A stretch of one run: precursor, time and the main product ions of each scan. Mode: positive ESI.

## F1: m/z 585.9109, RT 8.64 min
mass:117.089; i:10 | mass:183.174; i:10 | mass:227.200; i:100 | mass:228.201; i:27 | mass:256.241; i:6
mass:367.272; i:6 | mass:442.311; i:6 | mass:582.906; i:8 | mass:583.426; i:8 | mass:585.910; i:25

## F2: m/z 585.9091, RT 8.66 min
mass:87.043; i:7 | mass:89.057; i:6 | mass:199.167; i:10 | mass:227.201; i:100 | mass:228.208; i:16
mass:233.177; i:10 | mass:255.227; i:6 | mass:583.430; i:9 | mass:583.929; i:8 | mass:585.912; i:22

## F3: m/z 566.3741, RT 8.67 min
mass:147.099; i:5 | mass:199.165; i:6 | mass:206.182; i:4 | mass:227.202; i:43 | mass:228.203; i:6
mass:282.279; i:9 | mass:299.310; i:9 | mass:310.314; i:9 | mass:311.297; i:8 | mass:566.375; i:100

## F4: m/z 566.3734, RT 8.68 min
mass:227.202; i:51 | mass:228.202; i:7 | mass:282.279; i:8 | mass:283.281; i:4 | mass:310.312; i:13
mass:508.549; i:3 | mass:563.357; i:4 | mass:563.897; i:12 | mass:564.392; i:6 | mass:566.373; i:100

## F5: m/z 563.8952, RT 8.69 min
mass:227.200; i:100 | mass:228.206; i:32 | mass:282.281; i:48 | mass:310.313; i:47 | mass:355.256; i:17
mass:561.323; i:66 | mass:561.483; i:24 | mass:562.311; i:26 | mass:562.359; i:21 | mass:563.890; i:21

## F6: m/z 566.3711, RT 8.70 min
mass:199.177; i:3 | mass:227.200; i:31 | mass:282.278; i:5 | mass:310.312; i:8 | mass:311.303; i:4
mass:327.334; i:3 | mass:332.222; i:3 | mass:563.392; i:3 | mass:564.383; i:6 | mass:566.374; i:100

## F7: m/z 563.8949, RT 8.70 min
mass:117.090; i:16 | mass:227.203; i:100 | mass:228.209; i:29 | mass:282.280; i:55 | mass:310.309; i:62
mass:376.266; i:16 | mass:515.317; i:15 | mass:545.489; i:20 | mass:561.334; i:53 | mass:563.896; i:58

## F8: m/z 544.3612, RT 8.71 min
mass:133.084; i:4 | mass:176.146; i:4 | mass:187.123; i:4 | mass:199.165; i:7 | mass:227.201; i:39
mass:301.109; i:4 | mass:380.274; i:5 | mass:541.875; i:4 | mass:542.350; i:4 | mass:544.360; i:100

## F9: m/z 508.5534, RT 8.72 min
mass:166.131; i:90 | mass:229.208; i:46 | mass:239.989; i:43 | mass:256.245; i:46 | mass:256.267; i:76
mass:257.265; i:70 | mass:312.323; i:100 | mass:431.927; i:57 | mass:493.387; i:66 | mass:505.336; i:48

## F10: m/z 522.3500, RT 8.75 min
mass:176.927; i:13 | mass:190.906; i:31 | mass:223.058; i:12 | mass:227.201; i:48 | mass:228.203; i:9
mass:281.055; i:10 | mass:300.065; i:10 | mass:495.841; i:11 | mass:500.849; i:9 | mass:522.346; i:100

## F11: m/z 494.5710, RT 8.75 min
mass:157.128; i:4 | mass:227.203; i:3 | mass:242.292; i:4 | mass:257.049; i:4 | mass:267.181; i:4
mass:435.248; i:4 | mass:441.809; i:3 | mass:492.327; i:3 | mass:492.542; i:3 | mass:494.565; i:100

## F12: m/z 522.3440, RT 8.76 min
mass:109.104; i:20 | mass:157.110; i:17 | mass:190.903; i:31 | mass:227.202; i:19 | mass:265.269; i:13
mass:361.300; i:18 | mass:474.580; i:13 | mass:476.478; i:14 | mass:520.576; i:22 | mass:522.352; i:100

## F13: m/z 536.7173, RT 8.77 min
mass:90.982; i:14 | mass:108.088; i:26 | mass:117.090; i:54 | mass:183.795; i:16 | mass:215.146; i:32
mass:254.955; i:13 | mass:281.299; i:20 | mass:282.281; i:100 | mass:299.311; i:30 | mass:355.075; i:15

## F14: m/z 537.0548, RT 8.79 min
mass:81.032; i:20 | mass:117.094; i:39 | mass:157.121; i:21 | mass:175.129; i:42 | mass:186.123; i:22
mass:281.293; i:57 | mass:282.279; i:100 | mass:283.280; i:36 | mass:299.315; i:20 | mass:498.278; i:21

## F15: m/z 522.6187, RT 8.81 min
mass:89.063; i:58 | mass:145.107; i:100 | mass:162.902; i:56 | mass:177.114; i:60 | mass:227.197; i:51
mass:291.112; i:44 | mass:441.810; i:55 | mass:449.858; i:55 | mass:520.352; i:56 | mass:520.599; i:56

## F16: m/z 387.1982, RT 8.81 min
mass:80.946; i:8 | mass:107.087; i:14 | mass:147.115; i:8 | mass:203.107; i:14 | mass:280.072; i:10
mass:319.821; i:9 | mass:339.316; i:7 | mass:371.237; i:10 | mass:385.258; i:29 | mass:387.196; i:100

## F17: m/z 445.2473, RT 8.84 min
mass:93.070; i:5 | mass:177.092; i:6 | mass:277.175; i:8 | mass:288.176; i:5 | mass:426.986; i:7
mass:429.079; i:8 | mass:443.259; i:6 | mass:443.295; i:7 | mass:443.335; i:53 | mass:445.241; i:100

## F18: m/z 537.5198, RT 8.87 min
mass:87.044; i:15 | mass:175.137; i:17 | mass:253.042; i:16 | mass:281.294; i:22 | mass:282.281; i:100
mass:283.281; i:26 | mass:299.309; i:20 | mass:356.074; i:18 | mass:365.162; i:17 | mass:477.287; i:24

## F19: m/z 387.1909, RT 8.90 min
mass:171.162; i:6 | mass:283.043; i:8 | mass:338.352; i:8 | mass:339.348; i:16 | mass:341.205; i:8
mass:368.392; i:6 | mass:385.165; i:7 | mass:385.260; i:11 | mass:385.343; i:6 | mass:387.195; i:100

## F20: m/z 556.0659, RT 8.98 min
mass:81.032; i:77 | mass:108.085; i:38 | mass:117.091; i:80 | mass:124.090; i:43 | mass:146.112; i:42
mass:175.132; i:100 | mass:186.124; i:55 | mass:227.200; i:31 | mass:311.289; i:32 | mass:554.418; i:35

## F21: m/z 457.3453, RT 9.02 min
mass:117.051; i:6 | mass:151.077; i:4 | mass:190.909; i:5 | mass:251.164; i:4 | mass:289.161; i:13
mass:291.233; i:4 | mass:353.222; i:4 | mass:441.366; i:5 | mass:455.205; i:6 | mass:457.340; i:100

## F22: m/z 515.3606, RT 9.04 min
mass:84.046; i:10 | mass:98.986; i:12 | mass:123.118; i:10 | mass:173.138; i:10 | mass:176.967; i:17
mass:190.900; i:10 | mass:368.349; i:7 | mass:376.251; i:9 | mass:426.900; i:10 | mass:515.358; i:100

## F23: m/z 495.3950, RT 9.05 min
mass:85.102; i:6 | mass:87.042; i:8 | mass:98.985; i:100 | mass:267.176; i:36 | mass:404.385; i:7
mass:435.363; i:39 | mass:436.366; i:14 | mass:437.363; i:8 | mass:457.332; i:11 | mass:475.417; i:10

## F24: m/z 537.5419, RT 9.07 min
mass:91.056; i:12 | mass:186.939; i:12 | mass:281.299; i:17 | mass:282.279; i:43 | mass:283.278; i:14
mass:284.298; i:16 | mass:299.307; i:39 | mass:365.176; i:13 | mass:518.411; i:10 | mass:537.536; i:100

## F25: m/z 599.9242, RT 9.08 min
mass:87.042; i:15 | mass:131.073; i:20 | mass:227.199; i:41 | mass:233.167; i:14 | mass:242.209; i:14
mass:243.188; i:14 | mass:255.226; i:24 | mass:256.234; i:23 | mass:287.188; i:15 | mass:599.925; i:100

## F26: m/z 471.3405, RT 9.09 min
mass:97.066; i:66 | mass:98.988; i:51 | mass:127.111; i:73 | mass:163.074; i:85 | mass:195.062; i:73
mass:270.320; i:66 | mass:335.113; i:59 | mass:468.541; i:76 | mass:469.248; i:51 | mass:469.305; i:100

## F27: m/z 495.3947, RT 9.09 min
mass:87.043; i:7 | mass:98.985; i:100 | mass:99.121; i:4 | mass:116.998; i:8 | mass:251.125; i:4
mass:267.171; i:10 | mass:279.120; i:6 | mass:349.260; i:4 | mass:435.357; i:24 | mass:493.528; i:5

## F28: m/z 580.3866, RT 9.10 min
mass:81.030; i:16 | mass:87.045; i:20 | mass:117.092; i:20 | mass:255.232; i:53 | mass:256.234; i:20
mass:279.235; i:19 | mass:308.301; i:17 | mass:324.290; i:17 | mass:577.870; i:16 | mass:580.391; i:100

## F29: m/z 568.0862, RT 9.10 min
mass:281.297; i:15 | mass:282.280; i:100 | mass:283.284; i:26 | mass:299.306; i:18 | mass:309.327; i:17
mass:310.311; i:95 | mass:311.315; i:17 | mass:327.336; i:18 | mass:565.566; i:90 | mass:566.572; i:53

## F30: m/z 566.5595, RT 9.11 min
mass:281.294; i:12 | mass:282.280; i:98 | mass:283.282; i:19 | mass:299.307; i:26 | mass:300.313; i:4
mass:309.329; i:13 | mass:310.312; i:100 | mass:311.314; i:25 | mass:312.315; i:4 | mass:327.337; i:17

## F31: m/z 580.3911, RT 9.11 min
mass:81.033; i:11 | mass:175.137; i:16 | mass:215.147; i:14 | mass:227.202; i:27 | mass:255.229; i:13
mass:283.265; i:12 | mass:559.468; i:12 | mass:561.477; i:21 | mass:578.413; i:12 | mass:580.389; i:100

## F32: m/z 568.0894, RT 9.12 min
mass:281.295; i:23 | mass:282.281; i:100 | mass:283.283; i:21 | mass:299.306; i:12 | mass:309.327; i:14
mass:310.311; i:91 | mass:311.315; i:36 | mass:327.338; i:16 | mass:565.567; i:76 | mass:566.573; i:44

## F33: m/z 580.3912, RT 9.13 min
mass:81.033; i:7 | mass:175.130; i:11 | mass:186.125; i:10 | mass:255.238; i:7 | mass:283.275; i:13
mass:561.482; i:14 | mass:563.494; i:9 | mass:577.944; i:7 | mass:578.406; i:11 | mass:580.391; i:100

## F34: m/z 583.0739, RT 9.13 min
mass:175.129; i:13 | mass:215.148; i:14 | mass:233.178; i:19 | mass:244.162; i:14 | mass:282.274; i:19
mass:291.216; i:12 | mass:561.508; i:12 | mass:580.388; i:100 | mass:580.890; i:76 | mass:581.397; i:16

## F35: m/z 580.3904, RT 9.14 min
mass:81.030; i:11 | mass:87.047; i:16 | mass:117.089; i:21 | mass:175.134; i:23 | mass:215.145; i:19
mass:561.484; i:18 | mass:577.473; i:13 | mass:577.508; i:11 | mass:577.908; i:11 | mass:580.388; i:100

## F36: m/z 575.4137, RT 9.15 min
mass:81.071; i:18 | mass:117.090; i:100 | mass:163.150; i:19 | mass:175.133; i:39 | mass:215.138; i:21
mass:233.177; i:26 | mass:255.226; i:25 | mass:283.262; i:17 | mass:573.357; i:20 | mass:575.415; i:20

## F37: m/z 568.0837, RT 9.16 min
mass:117.094; i:10 | mass:282.280; i:100 | mass:283.282; i:27 | mass:299.308; i:11 | mass:309.325; i:10
mass:310.312; i:100 | mass:311.316; i:19 | mass:327.339; i:16 | mass:565.567; i:83 | mass:566.566; i:35

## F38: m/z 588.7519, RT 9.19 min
mass:87.045; i:65 | mass:151.081; i:65 | mass:204.162; i:98 | mass:215.147; i:71 | mass:249.974; i:88
mass:267.236; i:82 | mass:273.019; i:63 | mass:371.958; i:65 | mass:487.329; i:100 | mass:506.333; i:73

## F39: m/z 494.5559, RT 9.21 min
mass:79.064; i:6 | mass:98.984; i:100 | mass:187.036; i:7 | mass:267.175; i:15 | mass:283.169; i:6
mass:324.016; i:6 | mass:435.361; i:24 | mass:436.367; i:10 | mass:453.333; i:17 | mass:454.328; i:6

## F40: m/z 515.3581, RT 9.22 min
mass:87.046; i:9 | mass:89.057; i:7 | mass:149.133; i:6 | mass:190.899; i:11 | mass:209.915; i:8
mass:288.831; i:7 | mass:308.832; i:9 | mass:367.358; i:7 | mass:512.331; i:10 | mass:515.360; i:100

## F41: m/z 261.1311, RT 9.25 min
mass:189.018; i:9 | mass:231.034; i:5 | mass:247.237; i:4 | mass:256.894; i:3 | mass:261.130; i:100

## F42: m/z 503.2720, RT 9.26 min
mass:129.091; i:31 | mass:167.057; i:32 | mass:204.155; i:28 | mass:311.303; i:21 | mass:333.894; i:24
mass:400.172; i:19 | mass:461.208; i:21 | mass:483.413; i:21 | mass:501.334; i:100 | mass:501.385; i:35

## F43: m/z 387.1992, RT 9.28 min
mass:80.945; i:13 | mass:153.128; i:7 | mass:197.156; i:9 | mass:199.148; i:8 | mass:218.115; i:10
mass:339.347; i:22 | mass:341.189; i:13 | mass:357.245; i:7 | mass:385.259; i:43 | mass:387.202; i:100

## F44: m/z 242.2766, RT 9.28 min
mass:85.102; i:96 | mass:151.150; i:79 | mass:165.129; i:100

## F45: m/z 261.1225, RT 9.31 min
mass:130.074; i:72 | mass:159.079; i:79 | mass:189.090; i:93 | mass:231.016; i:100

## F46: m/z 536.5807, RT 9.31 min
mass:132.908; i:9 | mass:281.301; i:20 | mass:282.279; i:87 | mass:299.066; i:10 | mass:311.296; i:9
mass:371.103; i:10 | mass:494.917; i:9 | mass:518.163; i:12 | mass:534.565; i:12 | mass:536.580; i:100

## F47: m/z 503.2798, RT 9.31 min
mass:233.164; i:8 | mass:254.927; i:10 | mass:357.076; i:9 | mass:457.283; i:12 | mass:458.296; i:7
mass:483.309; i:9 | mass:500.521; i:8 | mass:501.321; i:13 | mass:501.366; i:8 | mass:503.284; i:100

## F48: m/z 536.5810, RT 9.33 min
mass:87.043; i:11 | mass:206.891; i:8 | mass:281.294; i:16 | mass:282.239; i:9 | mass:282.279; i:100
mass:284.294; i:12 | mass:299.307; i:22 | mass:313.061; i:8 | mass:534.576; i:8 | mass:536.579; i:81

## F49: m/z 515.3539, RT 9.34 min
mass:99.083; i:8 | mass:117.094; i:10 | mass:121.101; i:10 | mass:142.931; i:9 | mass:152.081; i:10
mass:176.959; i:10 | mass:190.903; i:12 | mass:271.806; i:10 | mass:512.360; i:15 | mass:515.361; i:100

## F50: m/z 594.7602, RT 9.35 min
mass:87.044; i:26 | mass:101.095; i:19 | mass:117.090; i:69 | mass:175.134; i:100 | mass:186.123; i:37
mass:215.147; i:47 | mass:233.174; i:35 | mass:234.179; i:18 | mass:259.856; i:23 | mass:262.194; i:18

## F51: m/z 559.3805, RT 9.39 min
mass:87.045; i:31 | mass:124.089; i:42 | mass:130.064; i:12 | mass:515.324; i:19 | mass:520.506; i:13
mass:538.518; i:17 | mass:556.370; i:33 | mass:557.382; i:36 | mass:557.531; i:19 | mass:559.384; i:100

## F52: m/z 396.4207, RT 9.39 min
mass:95.082; i:7 | mass:114.092; i:7 | mass:157.099; i:8 | mass:200.199; i:4 | mass:227.208; i:4
mass:228.238; i:7 | mass:256.266; i:5 | mass:391.082; i:7 | mass:394.333; i:6 | mass:396.423; i:100

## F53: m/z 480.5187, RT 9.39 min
mass:87.048; i:12 | mass:115.074; i:9 | mass:133.069; i:10 | mass:151.103; i:11 | mass:175.136; i:15
mass:213.152; i:13 | mass:311.135; i:13 | mass:325.190; i:10 | mass:465.370; i:24 | mass:480.518; i:100

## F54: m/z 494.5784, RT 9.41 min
mass:85.103; i:9 | mass:98.986; i:100 | mass:158.961; i:12 | mass:177.110; i:12 | mass:190.905; i:11
mass:208.212; i:13 | mass:435.358; i:30 | mass:436.356; i:9 | mass:437.232; i:9 | mass:492.507; i:11

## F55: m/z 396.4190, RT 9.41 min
mass:154.952; i:6 | mass:172.172; i:6 | mass:193.109; i:7 | mass:199.077; i:11 | mass:284.295; i:6
mass:335.294; i:7 | mass:352.809; i:10 | mass:353.225; i:6 | mass:394.215; i:24 | mass:396.416; i:100

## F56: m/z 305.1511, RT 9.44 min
mass:199.168; i:11 | mass:263.167; i:5 | mass:303.110; i:11 | mass:305.155; i:100

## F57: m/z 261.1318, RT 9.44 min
mass:107.060; i:6 | mass:231.029; i:14 | mass:246.049; i:4 | mass:259.118; i:12 | mass:261.131; i:100

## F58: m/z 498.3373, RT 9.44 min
mass:87.045; i:32 | mass:98.984; i:100 | mass:100.986; i:10 | mass:199.123; i:12 | mass:259.094; i:9
mass:267.166; i:19 | mass:458.110; i:9 | mass:475.390; i:14 | mass:495.571; i:76 | mass:496.577; i:14

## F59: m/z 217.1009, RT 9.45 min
mass:160.123; i:100 | mass:176.119; i:100 | mass:184.066; i:100

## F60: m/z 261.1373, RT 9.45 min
mass:80.947; i:97 | mass:216.088; i:100 | mass:218.106; i:84 | mass:230.132; i:58 | mass:231.050; i:87

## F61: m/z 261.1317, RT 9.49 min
mass:90.978; i:4 | mass:148.068; i:7 | mass:231.089; i:5 | mass:259.113; i:5 | mass:261.132; i:100

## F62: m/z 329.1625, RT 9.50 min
mass:89.060; i:59 | mass:123.120; i:74 | mass:201.126; i:68 | mass:207.117; i:82 | mass:270.261; i:100
mass:282.829; i:65 | mass:306.844; i:59 | mass:310.311; i:74 | mass:327.213; i:68 | mass:327.348; i:71

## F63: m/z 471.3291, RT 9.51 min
mass:123.079; i:5 | mass:172.151; i:6 | mass:181.195; i:4 | mass:326.142; i:6 | mass:468.342; i:8
mass:468.532; i:5 | mass:469.306; i:5 | mass:469.413; i:7 | mass:469.453; i:5 | mass:471.330; i:100

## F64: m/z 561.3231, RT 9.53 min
mass:124.084; i:16 | mass:281.295; i:12 | mass:282.283; i:27 | mass:310.313; i:21 | mass:515.321; i:16
mass:559.264; i:6 | mass:559.380; i:75 | mass:559.477; i:12 | mass:559.520; i:14 | mass:561.326; i:100

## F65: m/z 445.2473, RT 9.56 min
mass:113.087; i:13 | mass:155.064; i:13 | mass:226.113; i:12 | mass:241.098; i:12 | mass:341.197; i:18
mass:387.272; i:20 | mass:399.233; i:16 | mass:415.148; i:12 | mass:443.301; i:71 | mass:443.337; i:100

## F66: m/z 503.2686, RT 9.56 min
mass:115.967; i:61 | mass:169.077; i:78 | mass:195.120; i:97 | mass:199.086; i:61 | mass:242.293; i:86
mass:457.275; i:83 | mass:475.266; i:81 | mass:500.306; i:100 | mass:501.359; i:72 | mass:501.549; i:89

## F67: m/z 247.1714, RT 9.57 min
mass:80.949; i:10 | mass:83.065; i:7 | mass:123.085; i:8 | mass:124.086; i:100 | mass:125.088; i:7
mass:165.115; i:7 | mass:189.113; i:7 | mass:204.119; i:8 | mass:231.143; i:5 | mass:247.168; i:32

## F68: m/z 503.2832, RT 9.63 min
mass:215.085; i:8 | mass:245.156; i:5 | mass:335.050; i:8 | mass:360.820; i:7 | mass:384.350; i:9
mass:399.235; i:9 | mass:457.275; i:20 | mass:501.294; i:10 | mass:501.340; i:24 | mass:503.282; i:100

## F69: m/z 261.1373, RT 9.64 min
mass:202.135; i:71 | mass:206.120; i:62 | mass:217.164; i:71 | mass:244.173; i:56 | mass:255.003; i:100

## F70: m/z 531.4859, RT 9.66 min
mass:101.069; i:7 | mass:117.093; i:7 | mass:177.096; i:8 | mass:179.073; i:10 | mass:192.904; i:16
mass:196.110; i:11 | mass:204.083; i:11 | mass:225.037; i:7 | mass:253.135; i:8 | mass:531.491; i:100

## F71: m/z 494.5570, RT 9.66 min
mass:87.043; i:34 | mass:98.986; i:100 | mass:158.965; i:22 | mass:175.149; i:25 | mass:199.113; i:22
mass:336.805; i:22 | mass:435.369; i:58 | mass:453.347; i:24 | mass:492.496; i:24 | mass:492.914; i:24

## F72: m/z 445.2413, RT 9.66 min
mass:141.095; i:6 | mass:157.090; i:13 | mass:199.086; i:8 | mass:258.072; i:9 | mass:267.095; i:10
mass:327.305; i:8 | mass:399.240; i:10 | mass:443.259; i:13 | mass:443.333; i:52 | mass:445.247; i:100

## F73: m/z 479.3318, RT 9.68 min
mass:98.985; i:100 | mass:124.929; i:11 | mass:149.129; i:12 | mass:267.167; i:18 | mass:269.180; i:18
mass:436.356; i:18 | mass:459.266; i:12 | mass:463.349; i:14 | mass:465.384; i:11 | mass:477.289; i:21

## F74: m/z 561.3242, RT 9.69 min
mass:99.082; i:9 | mass:124.073; i:9 | mass:124.088; i:12 | mass:282.282; i:18 | mass:310.307; i:20
mass:457.278; i:11 | mass:460.366; i:9 | mass:559.379; i:100 | mass:559.517; i:18 | mass:561.328; i:90

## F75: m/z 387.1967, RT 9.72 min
mass:91.057; i:7 | mass:136.060; i:6 | mass:184.891; i:8 | mass:196.175; i:7 | mass:284.182; i:7
mass:369.188; i:5 | mass:384.304; i:9 | mass:385.221; i:7 | mass:385.260; i:43 | mass:387.200; i:100

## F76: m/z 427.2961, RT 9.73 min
mass:80.949; i:79 | mass:90.977; i:77 | mass:184.123; i:87 | mass:284.816; i:74 | mass:293.124; i:72
mass:337.331; i:79 | mass:370.180; i:100 | mass:424.922; i:74 | mass:425.294; i:92 | mass:425.493; i:100

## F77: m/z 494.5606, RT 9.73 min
mass:87.044; i:4 | mass:98.983; i:16 | mass:145.086; i:3 | mass:157.104; i:3 | mass:267.167; i:9
mass:282.821; i:3 | mass:283.173; i:3 | mass:283.276; i:3 | mass:489.804; i:4 | mass:494.566; i:100

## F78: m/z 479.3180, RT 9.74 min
mass:90.064; i:10 | mass:98.983; i:43 | mass:116.995; i:8 | mass:130.127; i:9 | mass:267.144; i:8
mass:267.173; i:17 | mass:268.181; i:11 | mass:435.361; i:10 | mass:477.286; i:15 | mass:479.324; i:100

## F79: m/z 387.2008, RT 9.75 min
mass:89.057; i:4 | mass:188.028; i:4 | mass:225.046; i:3 | mass:226.048; i:4 | mass:341.197; i:20
mass:342.203; i:13 | mass:371.220; i:4 | mass:385.199; i:4 | mass:385.263; i:16 | mass:387.200; i:100

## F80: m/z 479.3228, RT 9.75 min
mass:98.983; i:82 | mass:140.065; i:7 | mass:142.938; i:10 | mass:251.035; i:8 | mass:307.138; i:8
mass:437.356; i:12 | mass:459.289; i:10 | mass:461.088; i:8 | mass:472.324; i:12 | mass:479.326; i:100

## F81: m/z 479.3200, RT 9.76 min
mass:82.945; i:7 | mass:89.060; i:5 | mass:98.984; i:19 | mass:116.996; i:9 | mass:150.061; i:5
mass:197.078; i:5 | mass:268.184; i:6 | mass:327.753; i:7 | mass:329.145; i:7 | mass:479.323; i:100

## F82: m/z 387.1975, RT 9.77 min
mass:156.948; i:6 | mass:206.193; i:5 | mass:223.061; i:5 | mass:251.201; i:5 | mass:283.154; i:6
mass:341.197; i:4 | mass:371.224; i:4 | mass:372.336; i:5 | mass:385.256; i:40 | mass:387.200; i:100

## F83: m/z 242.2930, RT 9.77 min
mass:85.083; i:69 | mass:85.104; i:54 | mass:99.120; i:100 | mass:184.893; i:49 | mass:185.111; i:62
mass:199.225; i:74 | mass:201.869; i:64 | mass:240.232; i:77

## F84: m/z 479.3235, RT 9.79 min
mass:98.986; i:30 | mass:117.093; i:4 | mass:151.158; i:5 | mass:216.088; i:4 | mass:223.060; i:4
mass:311.144; i:4 | mass:338.300; i:4 | mass:437.333; i:4 | mass:476.307; i:4 | mass:479.322; i:100

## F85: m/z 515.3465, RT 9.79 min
mass:113.092; i:61 | mass:152.061; i:56 | mass:154.080; i:93 | mass:165.083; i:66 | mass:178.882; i:71
mass:228.234; i:59 | mass:442.441; i:61 | mass:463.332; i:78 | mass:512.413; i:100 | mass:513.408; i:54

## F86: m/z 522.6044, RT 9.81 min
mass:107.967; i:26 | mass:190.904; i:38 | mass:208.903; i:15 | mass:214.152; i:15 | mass:273.188; i:12
mass:311.287; i:13 | mass:383.778; i:12 | mass:479.325; i:28 | mass:480.325; i:12 | mass:522.598; i:100

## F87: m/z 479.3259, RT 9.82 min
mass:98.984; i:25 | mass:116.999; i:5 | mass:219.172; i:4 | mass:267.171; i:8 | mass:312.139; i:6
mass:357.064; i:5 | mass:367.270; i:4 | mass:435.364; i:7 | mass:477.242; i:8 | mass:479.321; i:100

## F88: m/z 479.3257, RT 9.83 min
mass:98.984; i:41 | mass:113.967; i:7 | mass:227.205; i:9 | mass:268.173; i:8 | mass:311.139; i:12
mass:317.073; i:8 | mass:435.258; i:7 | mass:435.360; i:9 | mass:476.300; i:12 | mass:479.328; i:100

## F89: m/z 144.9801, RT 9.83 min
mass:121.965; i:100 | mass:123.964; i:7 | mass:131.962; i:26 | mass:144.982; i:39

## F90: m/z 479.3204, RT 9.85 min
mass:98.984; i:28 | mass:136.073; i:4 | mass:147.056; i:4 | mass:257.090; i:4 | mass:267.167; i:6
mass:355.815; i:3 | mass:363.676; i:3 | mass:418.297; i:3 | mass:465.528; i:4 | mass:479.324; i:100

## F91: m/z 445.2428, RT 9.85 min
mass:107.965; i:4 | mass:150.099; i:4 | mass:364.958; i:4 | mass:399.232; i:8 | mass:441.802; i:7
mass:443.299; i:53 | mass:443.328; i:27 | mass:445.240; i:100

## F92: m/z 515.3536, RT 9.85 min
mass:255.123; i:7 | mass:287.038; i:6 | mass:319.191; i:6 | mass:353.861; i:6 | mass:411.278; i:6
mass:469.321; i:7 | mass:473.003; i:8 | mass:513.339; i:20 | mass:513.389; i:7 | mass:515.359; i:100

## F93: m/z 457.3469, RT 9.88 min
mass:119.083; i:9 | mass:122.062; i:7 | mass:190.904; i:8 | mass:196.068; i:9 | mass:209.082; i:7
mass:454.540; i:9 | mass:455.204; i:9 | mass:455.280; i:6 | mass:455.362; i:9 | mass:457.341; i:100

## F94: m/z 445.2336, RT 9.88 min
mass:206.897; i:25 | mass:254.144; i:39 | mass:267.803; i:43 | mass:341.216; i:36 | mass:343.205; i:43
mass:376.083; i:28 | mass:399.231; i:100 | mass:417.258; i:36 | mass:443.062; i:25 | mass:443.299; i:86

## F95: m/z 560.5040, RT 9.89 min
mass:124.088; i:22 | mass:225.073; i:13 | mass:245.097; i:15 | mass:281.291; i:14 | mass:457.272; i:15
mass:458.279; i:18 | mass:515.325; i:16 | mass:557.350; i:16 | mass:558.369; i:15 | mass:560.507; i:100

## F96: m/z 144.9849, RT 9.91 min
mass:93.957; i:3 | mass:103.961; i:6 | mass:118.974; i:4 | mass:121.967; i:100 | mass:123.965; i:6
mass:131.964; i:17 | mass:144.982; i:33

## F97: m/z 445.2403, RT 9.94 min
mass:107.968; i:5 | mass:199.041; i:6 | mass:341.205; i:6 | mass:387.192; i:5 | mass:399.238; i:11
mass:404.901; i:7 | mass:409.966; i:5 | mass:443.258; i:5 | mass:443.339; i:28 | mass:445.243; i:100

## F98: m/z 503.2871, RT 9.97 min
mass:87.041; i:4 | mass:125.972; i:6 | mass:383.113; i:6 | mass:457.274; i:6 | mass:458.288; i:5
mass:459.356; i:8 | mass:485.339; i:4 | mass:501.338; i:13 | mass:501.380; i:8 | mass:503.283; i:100

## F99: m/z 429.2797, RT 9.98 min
mass:80.948; i:7 | mass:90.975; i:8 | mass:163.073; i:7 | mass:291.787; i:8 | mass:313.832; i:7
mass:393.977; i:8 | mass:427.198; i:8 | mass:427.257; i:11 | mass:427.304; i:100 | mass:429.281; i:33

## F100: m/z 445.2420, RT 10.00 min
mass:158.816; i:5 | mass:183.071; i:5 | mass:341.189; i:7 | mass:364.981; i:4 | mass:391.837; i:5
mass:399.236; i:14 | mass:443.202; i:5 | mass:443.295; i:27 | mass:443.337; i:16 | mass:445.237; i:100

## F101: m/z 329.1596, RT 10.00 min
mass:90.977; i:19 | mass:147.035; i:11 | mass:207.128; i:12 | mass:270.110; i:15 | mass:282.818; i:10
mass:283.148; i:15 | mass:284.155; i:11 | mass:312.340; i:8 | mass:327.260; i:8 | mass:329.157; i:100

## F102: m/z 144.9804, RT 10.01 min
mass:121.966; i:100 | mass:123.964; i:2 | mass:123.977; i:2 | mass:131.963; i:16 | mass:144.984; i:20

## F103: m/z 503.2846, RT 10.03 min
mass:139.089; i:5 | mass:171.027; i:5 | mass:184.067; i:6 | mass:242.272; i:5 | mass:296.152; i:6
mass:435.219; i:7 | mass:437.237; i:5 | mass:457.276; i:15 | mass:489.954; i:6 | mass:503.283; i:100

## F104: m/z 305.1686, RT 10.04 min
mass:103.040; i:43 | mass:113.060; i:100 | mass:189.119; i:34 | mass:223.097; i:40 | mass:235.899; i:40
mass:236.918; i:57 | mass:303.143; i:89

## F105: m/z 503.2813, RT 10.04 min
mass:133.084; i:8 | mass:184.894; i:8 | mass:204.997; i:6 | mass:284.011; i:7 | mass:378.970; i:7
mass:457.279; i:7 | mass:473.179; i:7 | mass:501.041; i:7 | mass:501.352; i:10 | mass:503.285; i:100

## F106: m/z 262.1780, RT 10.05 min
mass:90.976; i:84 | mass:127.090; i:54 | mass:228.895; i:70 | mass:240.868; i:78 | mass:243.900; i:100
mass:251.911; i:65 | mass:252.913; i:46

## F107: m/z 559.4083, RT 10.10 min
mass:87.043; i:54 | mass:158.967; i:53 | mass:223.879; i:43 | mass:388.972; i:50 | mass:447.490; i:49
mass:503.998; i:50 | mass:515.323; i:100 | mass:542.797; i:53 | mass:556.374; i:91 | mass:557.379; i:90

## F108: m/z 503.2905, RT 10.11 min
mass:175.143; i:5 | mass:177.090; i:6 | mass:206.994; i:6 | mass:249.232; i:6 | mass:309.196; i:4
mass:311.295; i:4 | mass:457.276; i:15 | mass:500.298; i:7 | mass:501.346; i:10 | mass:503.283; i:100

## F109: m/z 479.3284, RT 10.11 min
mass:90.976; i:7 | mass:98.963; i:8 | mass:98.983; i:14 | mass:124.936; i:16 | mass:244.997; i:6
mass:271.269; i:8 | mass:311.130; i:6 | mass:329.152; i:6 | mass:369.010; i:7 | mass:479.326; i:100

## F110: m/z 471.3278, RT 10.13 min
mass:116.084; i:7 | mass:254.872; i:4 | mass:304.902; i:4 | mass:311.179; i:4 | mass:366.992; i:4
mass:427.263; i:6 | mass:433.000; i:6 | mass:469.234; i:4 | mass:469.355; i:4 | mass:471.327; i:100

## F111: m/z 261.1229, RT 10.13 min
mass:90.977; i:80 | mass:192.024; i:60 | mass:228.895; i:100 | mass:252.891; i:49

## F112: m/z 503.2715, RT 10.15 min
mass:150.979; i:41 | mass:184.887; i:34 | mass:319.992; i:36 | mass:340.149; i:40 | mass:390.955; i:36
mass:426.754; i:33 | mass:457.276; i:100 | mass:459.365; i:40 | mass:501.287; i:67 | mass:501.351; i:88

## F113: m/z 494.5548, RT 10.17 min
mass:187.034; i:61 | mass:243.292; i:73 | mass:259.125; i:55 | mass:299.050; i:76 | mass:317.173; i:69
mass:381.795; i:67 | mass:444.806; i:55 | mass:448.973; i:100 | mass:487.815; i:59 | mass:489.997; i:61

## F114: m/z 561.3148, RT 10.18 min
mass:117.098; i:5 | mass:168.090; i:5 | mass:172.134; i:5 | mass:282.273; i:5 | mass:457.279; i:7
mass:515.330; i:4 | mass:558.379; i:7 | mass:559.384; i:90 | mass:559.520; i:20 | mass:561.323; i:100

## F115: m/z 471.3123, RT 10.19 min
mass:117.091; i:60 | mass:175.034; i:86 | mass:205.051; i:94 | mass:250.138; i:66 | mass:261.166; i:63
mass:335.147; i:60 | mass:354.156; i:66 | mass:401.173; i:100 | mass:438.995; i:97 | mass:469.397; i:66

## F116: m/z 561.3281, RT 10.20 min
mass:161.135; i:6 | mass:177.013; i:7 | mass:205.162; i:7 | mass:223.155; i:5 | mass:308.272; i:5
mass:515.321; i:14 | mass:516.329; i:6 | mass:559.382; i:92 | mass:559.517; i:30 | mass:561.323; i:100

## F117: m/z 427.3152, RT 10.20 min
mass:80.949; i:70 | mass:90.977; i:76 | mass:133.087; i:82 | mass:167.061; i:76 | mass:184.891; i:100
mass:203.069; i:94 | mass:240.165; i:73 | mass:258.953; i:97 | mass:337.175; i:82 | mass:354.327; i:79

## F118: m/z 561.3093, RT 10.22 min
mass:90.977; i:13 | mass:107.937; i:8 | mass:124.084; i:7 | mass:310.313; i:9 | mass:479.333; i:12
mass:480.342; i:6 | mass:494.993; i:5 | mass:559.197; i:7 | mass:559.382; i:100 | mass:559.517; i:54

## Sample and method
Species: Homo sapiens
Acquired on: maXis
Preparation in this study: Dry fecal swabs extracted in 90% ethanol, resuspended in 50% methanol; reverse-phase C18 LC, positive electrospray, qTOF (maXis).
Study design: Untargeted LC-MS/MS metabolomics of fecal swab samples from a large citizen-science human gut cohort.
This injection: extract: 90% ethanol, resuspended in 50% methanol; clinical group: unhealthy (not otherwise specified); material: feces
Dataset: AmericanGut3K dataset
